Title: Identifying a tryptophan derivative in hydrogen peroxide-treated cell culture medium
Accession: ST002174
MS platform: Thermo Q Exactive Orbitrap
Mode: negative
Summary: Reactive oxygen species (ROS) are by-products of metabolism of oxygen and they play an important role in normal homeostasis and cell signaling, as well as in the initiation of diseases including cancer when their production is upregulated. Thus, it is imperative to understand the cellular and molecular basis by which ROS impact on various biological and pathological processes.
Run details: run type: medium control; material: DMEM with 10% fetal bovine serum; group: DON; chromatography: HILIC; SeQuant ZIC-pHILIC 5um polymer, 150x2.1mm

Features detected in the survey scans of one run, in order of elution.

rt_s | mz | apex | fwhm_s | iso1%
614 | 157.036 | 5.9e4 | 12 | -
614 | 165.071 | 5.6e4 | 10 | -
614 | 110.898 | 4.6e4 | 29 | -
614 | 259.921 | 4.1e4 | 19 | -
614 | 280.018 | 4.0e4 | 10 | -
614 | 334.913 | 3.5e4 | 16 | -
614 | 136.876 | 3.2e4 | 13 | -
614 | 196.064 | 3.1e4 | 16 | -
614 | 284.111 | 2.6e4 | 10 | -
614 | 218.067 | 2.4e4 | 10 | -
614 | 202.928 | 2.2e4 | 23 | -
615 | 165.040 | 1.2e5 | 13 | -
615 | 148.863 | 7.8e4 | 18 | -
615 | 234.931 | 6.0e4 | 18 | -
615 | 346.891 | 5.3e4 | 16 | -
615 | 122.071 | 3.6e4 | 10 | -
615 | 216.045 | 3.0e4 | 18 | -
615 | 224.056 | 2.4e4 | 10 | -
615 | 128.071 | 2.2e4 | 15 | -
616 | 251.945 | 4.9e4 | 16 | -
616 | 202.038 | 3.3e4 | 10 | -
616 | 198.934 | 3.2e4 | 44 | -
616 | 348.888 | 2.6e4 | 13 | -
616 | 175.072 | 2.4e4 | 12 | -
618 | 412.072 | 6.0e4 | 12 | -
618 | 253.941 | 3.2e4 | 18 | -
618 | 138.874 | 2.4e4 | 16 | -
618 | 95.032 | 2.2e4 | 15 | -
619 | 122.035 | 2.4e5 | 6 | -
619 | 148.051 | 2.3e5 | 6 | -
619 | 121.051 | 2.2e5 | 6 | -
619 | 92.024 | 2.2e5 | 8 | -
619 | 130.040 | 1.9e5 | 6 | -
619 | 136.051 | 1.8e5 | 6 | -
619 | 157.051 | 1.7e5 | 6 | -
619 | 171.067 | 1.6e5 | 6 | 11
619 | 120.056 | 1.6e5 | 6 | -
619 | 159.067 | 1.6e5 | 6 | -
619 | 134.035 | 1.5e5 | 6 | -
619 | 186.078 | 1.5e5 | 6 | -
619 | 90.009 | 1.5e5 | 6 | -
619 | 110.035 | 1.3e5 | 8 | -
619 | 118.040 | 1.2e5 | 6 | -
619 | 147.067 | 1.2e5 | 6 | -
619 | 175.062 | 1.1e5 | 6 | -
619 | 108.019 | 1.0e5 | 6 | -
619 | 149.046 | 9.5e4 | 6 | -
619 | 172.062 | 8.9e4 | 6 | -
619 | 150.066 | 8.8e4 | 8 | -
619 | 116.024 | 8.6e4 | 6 | -
619 | 198.078 | 8.0e4 | 6 | -
619 | 202.073 | 7.9e4 | 6 | -
619 | 161.046 | 7.9e4 | 8 | -
619 | 189.076 | 7.5e4 | 22 | -
619 | 177.077 | 7.3e4 | 6 | -
619 | 162.066 | 6.9e4 | 6 | -
619 | 117.020 | 6.6e4 | 9 | -
619 | 121.040 | 6.6e4 | 6 | -
619 | 184.062 | 6.3e4 | 8 | -
619 | 190.073 | 6.0e4 | 6 | -
619 | 161.082 | 5.8e4 | 6 | -
619 | 95.024 | 5.3e4 | 9 | -
619 | 187.061 | 5.1e4 | 28 | -
619 | 158.046 | 5.0e4 | 11 | -
619 | 162.078 | 4.8e4 | 8 | -
619 | 160.051 | 4.7e4 | 6 | -
619 | 200.093 | 4.7e4 | 9 | -
619 | 146.035 | 4.6e4 | 4 | -
619 | 216.089 | 4.6e4 | 9 | -
619 | 174.078 | 4.6e4 | 7 | -
619 | 212.094 | 4.5e4 | 13 | -
619 | 135.030 | 4.3e4 | 5 | -
619 | 93.008 | 4.3e4 | 12 | -
619 | 166.061 | 4.2e4 | 10 | -
619 | 173.046 | 4.1e4 | 9 | -
619 | 214.073 | 4.1e4 | 15 | -
619 | 225.089 | 4.1e4 | 8 | -
619 | 210.078 | 3.5e4 | 10 | -
619 | 152.046 | 3.1e4 | 7 | -
619 | 134.071 | 3.1e4 | 6 | -
619 | 183.067 | 3.0e4 | 12 | -
619 | 137.046 | 2.9e4 | 6 | -
619 | 236.928 | 2.3e4 | 18 | -
619 | 147.029 | 2.2e4 | 95 | -
619 | 84.019 | 2.2e4 | 12 | -
621 | 252.941 | 2.0e5 | 19 | -
621 | 106.020 | 4.5e4 | 12 | -
621 | 199.953 | 2.8e4 | 16 | -
622 | 254.938 | 7.9e4 | 18 | -
622 | 197.957 | 5.9e4 | 21 | -
622 | 112.922 | 5.0e4 | 19 | -
622 | 191.067 | 4.2e4 | 21 | -
622 | 200.931 | 4.0e4 | 32 | -
624 | 248.054 | 6.5e4 | 53 | -
624 | 97.020 | 6.4e4 | 16 | -
624 | 277.051 | 4.3e4 | 27 | -
624 | 308.000 | 3.3e4 | 12 | -
624 | 196.064 | 2.9e4 | 11 | -
625 | 283.030 | 1.8e5 | 9 | -
625 | 321.003 | 1.2e5 | 9 | -
625 | 361.007 | 6.8e4 | 9 | -
625 | 96.916 | 5.1e4 | 9 | -
625 | 193.013 | 2.9e4 | 21 | -
627 | 318.010 | 8.6e4 | 11 | -
627 | 282.033 | 5.6e4 | 9 | -
627 | 214.859 | 3.1e4 | 11 | -
628 | 275.054 | 1.4e5 | 28 | -
628 | 243.027 | 8.1e4 | 11 | -
628 | 215.204 | 5.1e4 | 10 | -
630 | 145.051 | 2.2e5 | 7 | -
630 | 107.037 | 5.0e4 | 24 | -
630 | 231.098 | 3.8e4 | 15 | -
630 | 347.053 | 3.4e4 | 12 | -
632 | 113.988 | 1.3e5 | 37 | -
632 | 100.970 | 8.1e4 | 51 | -
632 | 78.958 | 6.0e4 | 7 | -
632 | 113.007 | 4.6e4 | 10 | -
632 | 323.036 | 4.4e4 | 24 | -
632 | 354.073 | 4.0e4 | 13 | -
632 | 436.159 | 3.4e4 | 7 | -
632 | 292.344 | 2.7e4 | 10 | -
632 | 133.887 | 2.5e4 | 9 | -
634 | 242.011 | 1.3e5 | 10 | -
634 | 293.978 | 8.5e4 | 10 | -
634 | 317.112 | 8.4e4 | 10 | -
634 | 241.072 | 6.7e4 | 12 | -
634 | 153.048 | 4.4e4 | 10 | -
634 | 167.011 | 3.2e4 | 13 | -
634 | 113.984 | 3.2e4 | 13 | -
635 | 350.031 | 1.7e5 | 16 | -
635 | 352.028 | 1.2e5 | 18 | -
635 | 226.048 | 1.1e5 | 13 | -
635 | 152.995 | 1.0e5 | 12 | -
635 | 125.000 | 1.0e5 | 27 | -
635 | 80.916 | 8.8e4 | 24 | -
635 | 181.026 | 7.0e4 | 12 | -
635 | 328.049 | 6.9e4 | 13 | -
635 | 418.517 | 6.6e4 | 15 | -
635 | 383.050 | 5.7e4 | 13 | -
635 | 114.752 | 5.4e4 | 13 | -
635 | 164.892 | 5.3e4 | 13 | -
635 | 243.077 | 5.2e4 | 16 | -
635 | 321.039 | 3.2e4 | 20 | -
635 | 80.974 | 3.2e4 | 34 | -
635 | 186.998 | 3.1e4 | 19 | -
635 | 135.075 | 3.1e4 | 12 | -
635 | 100.564 | 3.1e4 | 30 | -
637 | 346.056 | 2.0e5 | 18 | -
637 | 168.042 | 1.6e5 | 16 | -
637 | 242.147 | 1.4e5 | 10 | -
637 | 98.984 | 1.3e5 | 19 | -
637 | 294.159 | 8.4e4 | 8 | -
637 | 806.281 | 7.8e4 | 8 | -
637 | 729.240 | 6.2e4 | 10 | -
637 | 233.043 | 5.9e4 | 33 | -
637 | 370.089 | 5.4e4 | 13 | -
637 | 420.513 | 5.3e4 | 18 | -
637 | 905.059 | 4.6e4 | 35 | -
637 | 319.091 | 4.3e4 | 15 | -
637 | 197.039 | 4.2e4 | 16 | -
637 | 228.064 | 3.6e4 | 16 | -
637 | 114.753 | 2.8e4 | 15 | -
639 | 217.088 | 2.0e5 | 11 | -
639 | 242.149 | 1.1e5 | 12 | -
639 | 133.051 | 1.1e5 | 18 | -
639 | 112.922 | 6.9e4 | 16 | -
639 | 294.162 | 6.6e4 | 10 | -
639 | 113.006 | 6.3e4 | 36 | -
639 | 70.956 | 5.8e4 | 20 | -
639 | 330.046 | 4.7e4 | 10 | -
639 | 395.096 | 4.3e4 | 13 | -
639 | 374.043 | 3.9e4 | 16 | -
639 | 79.155 | 3.0e4 | 13 | -
639 | 69.836 | 2.5e4 | 34 | -
639 | 293.049 | 2.3e4 | 18 | -
639 | 504.563 | 2.3e4 | 12 | -
640 | 70.956 | 6.8e4 | 23 | -
640 | 381.052 | 4.8e4 | 13 | -
640 | 385.482 | 3.6e4 | 13 | -
640 | 101.805 | 2.3e4 | 13 | -
642 | 216.973 | 2.0e5 | 11 | -
642 | 407.989 | 1.7e5 | 19 | -
642 | 214.860 | 1.1e5 | 9 | -
642 | 352.989 | 1.0e5 | 13 | -
642 | 307.115 | 7.3e4 | 14 | -
642 | 78.918 | 7.0e4 | 46 | -
642 | 233.949 | 5.8e4 | 15 | -
642 | 229.025 | 5.2e4 | 32 | -
642 | 96.917 | 5.1e4 | 30 | -
642 | 332.478 | 4.8e4 | 15 | -
642 | 353.988 | 4.7e4 | 9 | -
642 | 72.953 | 4.5e4 | 18 | -
642 | 382.487 | 4.4e4 | 13 | -
642 | 376.040 | 4.2e4 | 28 | -
642 | 216.855 | 4.1e4 | 23 | -
642 | 393.013 | 2.9e4 | 17 | -
642 | 823.940 | 2.9e4 | 38 | -
642 | 299.025 | 2.9e4 | 6 | -
643 | 305.977 | 2.4e5 | 21 | -
643 | 329.483 | 2.2e5 | 14 | -
643 | 330.481 | 1.7e5 | 12 | -
643 | 328.484 | 1.6e5 | 12 | -
643 | 91.966 | 1.6e5 | 21 | -
643 | 358.980 | 1.5e5 | 18 | -
643 | 517.990 | 1.2e5 | 20 | -
643 | 110.916 | 1.1e5 | 14 | -
643 | 327.486 | 9.9e4 | 11 | -
643 | 231.953 | 8.8e4 | 19 | -
643 | 419.515 | 7.6e4 | 13 | -
643 | 519.987 | 7.4e4 | 16 | -
643 | 325.126 | 6.9e4 | 16 | -
643 | 176.952 | 6.3e4 | 17 | -
643 | 229.956 | 6.0e4 | 17 | -
643 | 413.981 | 5.1e4 | 11 | -
643 | 384.483 | 4.7e4 | 8 | -
643 | 181.084 | 4.7e4 | 12 | -
643 | 279.342 | 4.6e4 | 32 | -
643 | 302.981 | 3.9e4 | 8 | -
643 | 353.540 | 3.8e4 | 33 | -
643 | 195.001 | 3.7e4 | 13 | -
643 | 435.489 | 3.4e4 | 8 | -
645 | 199.970 | 2.5e5 | 19 | -
645 | 165.040 | 2.3e5 | 12 | -
645 | 409.986 | 2.0e5 | 18 | 27
645 | 252.973 | 2.0e5 | 17 | -
645 | 127.942 | 1.8e5 | 19 | -
645 | 515.994 | 1.5e5 | 21 | -
645 | 466.984 | 1.5e5 | 18 | -
645 | 316.115 | 1.4e5 | 11 | -
645 | 355.985 | 1.3e5 | 16 | -
645 | 331.480 | 1.2e5 | 12 | -
645 | 458.996 | 1.1e5 | 17 | -
645 | 178.949 | 1.1e5 | 14 | -
645 | 286.073 | 1.0e5 | 22 | -
645 | 146.966 | 9.6e4 | 14 | -
645 | 513.996 | 8.1e4 | 18 | -
645 | 112.963 | 7.3e4 | 19 | -
645 | 357.982 | 6.7e4 | 8 | -
645 | 95.985 | 6.5e4 | 24 | -
645 | 383.485 | 6.2e4 | 16 | -
645 | 360.977 | 5.6e4 | 16 | -
645 | 180.946 | 5.5e4 | 8 | -
645 | 405.993 | 5.3e4 | 11 | -
645 | 468.981 | 5.3e4 | 20 | -
645 | 150.055 | 4.6e4 | 16 | -
645 | 226.268 | 4.1e4 | 34 | -
645 | 133.887 | 4.0e4 | 21 | -
645 | 489.492 | 3.8e4 | 8 | -
645 | 76.011 | 3.8e4 | 35 | -
645 | 700.078 | 3.4e4 | 9 | -
645 | 97.982 | 3.4e4 | 32 | -
645 | 490.490 | 3.2e4 | 15 | -
645 | 576.032 | 2.5e4 | 11 | -
645 | 126.997 | 2.5e4 | 9 | -
645 | 194.975 | 2.4e4 | 12 | -
646 | 130.050 | 1.4e5 | 29 | -
646 | 215.204 | 1.1e5 | 16 | -
646 | 80.916 | 1.0e5 | 18 | -
646 | 168.035 | 1.0e5 | 11 | -
646 | 322.049 | 9.8e4 | 15 | -
646 | 245.043 | 9.6e4 | 12 | -
646 | 110.984 | 9.0e4 | 18 | -
646 | 232.924 | 8.9e4 | 15 | -
646 | 698.080 | 8.0e4 | 15 | -
646 | 320.039 | 8.0e4 | 19 | -
646 | 463.988 | 6.7e4 | 14 | -
646 | 204.030 | 5.5e4 | 28 | -
646 | 215.146 | 5.4e4 | 30 | -
646 | 131.070 | 5.2e4 | 35 | -
646 | 381.488 | 5.1e4 | 14 | -
646 | 184.061 | 4.9e4 | 20 | -
646 | 905.073 | 4.8e4 | 22 | -
646 | 214.803 | 4.5e4 | 34 | -
646 | 79.392 | 4.5e4 | 8 | -
646 | 353.545 | 4.4e4 | 38 | -
646 | 217.204 | 4.0e4 | 24 | -
646 | 279.346 | 4.0e4 | 21 | -
646 | 421.512 | 3.9e4 | 11 | -
646 | 324.046 | 3.7e4 | 16 | -
646 | 214.168 | 3.4e4 | 23 | -
646 | 154.946 | 3.2e4 | 12 | -
646 | 215.077 | 2.7e4 | 14 | -
648 | 117.019 | 1.8e5 | 14 | -
648 | 298.114 | 1.7e5 | 12 | -
648 | 103.998 | 1.4e5 | 25 | -
648 | 137.023 | 1.3e5 | 45 | -
648 | 112.922 | 8.8e4 | 15 | -
648 | 99.008 | 8.2e4 | 21 | -
648 | 170.045 | 5.4e4 | 32 | -
648 | 72.953 | 5.4e4 | 22 | -
648 | 247.040 | 5.3e4 | 9 | -
648 | 128.047 | 5.1e4 | 9 | -
648 | 78.949 | 5.1e4 | 9 | -
648 | 213.062 | 4.8e4 | 33 | -
648 | 97.021 | 4.6e4 | 33 | -
648 | 161.034 | 4.5e4 | 8 | -
648 | 186.999 | 4.4e4 | 25 | -
648 | 628.523 | 4.2e4 | 23 | -
648 | 461.767 | 4.2e4 | 27 | -
648 | 106.065 | 4.2e4 | 11 | -
648 | 160.744 | 3.9e4 | 6 | -
648 | 809.272 | 3.2e4 | 11 | -
648 | 78.294 | 2.9e4 | 23 | -
648 | 192.066 | 2.8e4 | 16 | -
648 | 201.112 | 2.6e4 | 25 | -
650 | 142.050 | 2.0e5 | 29 | -
650 | 118.074 | 1.5e5 | 12 | -
650 | 209.934 | 1.5e5 | 16 | -
650 | 157.050 | 1.2e5 | 26 | -
650 | 190.014 | 1.2e5 | 23 | -
650 | 159.037 | 1.2e5 | 9 | -
650 | 122.057 | 1.1e5 | 11 | -
650 | 129.031 | 1.1e5 | 13 | -
650 | 87.044 | 1.0e5 | 48 | -
650 | 306.100 | 9.6e4 | 9 | -
650 | 105.018 | 8.9e4 | 24 | -
650 | 218.040 | 8.4e4 | 34 | -
650 | 171.833 | 8.2e4 | 8 | -
650 | 127.014 | 7.9e4 | 15 | -
650 | 119.047 | 7.8e4 | 11 | -
650 | 320.007 | 6.7e4 | 15 | -
650 | 129.018 | 6.1e4 | 24 | -
650 | 164.011 | 5.6e4 | 11 | -
650 | 115.443 | 4.1e4 | 27 | -
650 | 157.132 | 4.0e4 | 30 | -
650 | 332.916 | 4.0e4 | 9 | -
650 | 170.081 | 3.7e4 | 17 | -
650 | 152.034 | 3.2e4 | 20 | -
650 | 164.034 | 2.9e4 | 40 | -
650 | 92.346 | 2.6e4 | 20 | -
650 | 97.003 | 2.5e4 | 52 | -
651 | 128.891 | 2.0e5 | 12 | -
651 | 172.957 | 1.5e5 | 15 | -
651 | 176.009 | 1.3e5 | 10 | -
651 | 88.003 | 1.1e5 | 29 | -
651 | 241.029 | 1.1e5 | 15 | -
651 | 330.919 | 9.6e4 | 10 | -
651 | 198.954 | 9.2e4 | 13 | -
651 | 213.970 | 8.7e4 | 9 | -
651 | 252.941 | 8.6e4 | 13 | -
651 | 112.998 | 6.3e4 | 21 | -
651 | 211.931 | 6.1e4 | 16 | -
651 | 216.093 | 5.3e4 | 30 | -
651 | 898.734 | 4.7e4 | 34 | -
651 | 178.006 | 4.5e4 | 9 | -
651 | 215.260 | 4.3e4 | 33 | -
651 | 254.938 | 4.3e4 | 8 | -
651 | 258.921 | 4.1e4 | 10 | -
651 | 215.901 | 3.9e4 | 31 | -
651 | 212.928 | 3.2e4 | 9 | -
651 | 287.911 | 2.7e4 | 11 | -
651 | 96.934 | 2.3e4 | 37 | -
653 | 130.888 | 2.2e5 | 16 | -
653 | 176.825 | 1.9e5 | 6 | -
653 | 258.982 | 1.9e5 | 22 | -
653 | 260.980 | 1.8e5 | 23 | -
653 | 361.007 | 1.6e5 | 15 | -
653 | 318.010 | 1.5e5 | 19 | -
653 | 98.983 | 1.4e5 | 28 | -
653 | 128.900 | 1.1e5 | 46 | -
653 | 132.885 | 7.9e4 | 16 | -
653 | 227.951 | 7.8e4 | 7 | -
653 | 94.201 | 7.7e4 | 23 | -
653 | 144.066 | 6.7e4 | 41 | -
653 | 205.052 | 6.6e4 | 23 | -
653 | 229.948 | 5.5e4 | 11 | -
653 | 94.779 | 5.2e4 | 35 | -
653 | 360.011 | 5.1e4 | 11 | -
653 | 152.883 | 4.8e4 | 11 | -
653 | 116.995 | 4.7e4 | 19 | -
653 | 110.898 | 4.6e4 | 10 | -
653 | 129.892 | 4.0e4 | 7 | -
653 | 157.130 | 4.0e4 | 31 | -
653 | 146.053 | 3.9e4 | 20 | -
653 | 185.081 | 3.7e4 | 35 | -
653 | 115.443 | 3.7e4 | 11 | -
653 | 156.029 | 3.4e4 | 15 | -
653 | 88.386 | 3.2e4 | 35 | -
653 | 270.065 | 2.9e4 | 6 | -
653 | 187.000 | 2.7e4 | 16 | -
653 | 92.906 | 2.4e4 | 18 | -
654 | 321.004 | 2.5e5 | 15 | -
654 | 126.902 | 2.0e5 | 18 | -
654 | 98.948 | 1.5e5 | 19 | -
654 | 286.912 | 1.4e5 | 15 | -
654 | 110.925 | 1.2e5 | 46 | -
654 | 144.869 | 1.2e5 | 22 | -
654 | 133.051 | 1.1e5 | 14 | -
654 | 282.033 | 1.0e5 | 16 | -
654 | 187.097 | 9.5e4 | 22 | -
654 | 199.049 | 8.0e4 | 14 | -
654 | 108.901 | 7.5e4 | 13 | -
654 | 288.909 | 7.1e4 | 16 | -
654 | 158.081 | 6.9e4 | 28 | -
654 | 93.629 | 5.9e4 | 17 | -
654 | 99.019 | 5.1e4 | 32 | -
654 | 312.908 | 5.1e4 | 10 | -
654 | 201.046 | 5.0e4 | 5 | -
654 | 150.886 | 5.0e4 | 12 | -
654 | 397.094 | 3.8e4 | 9 | -
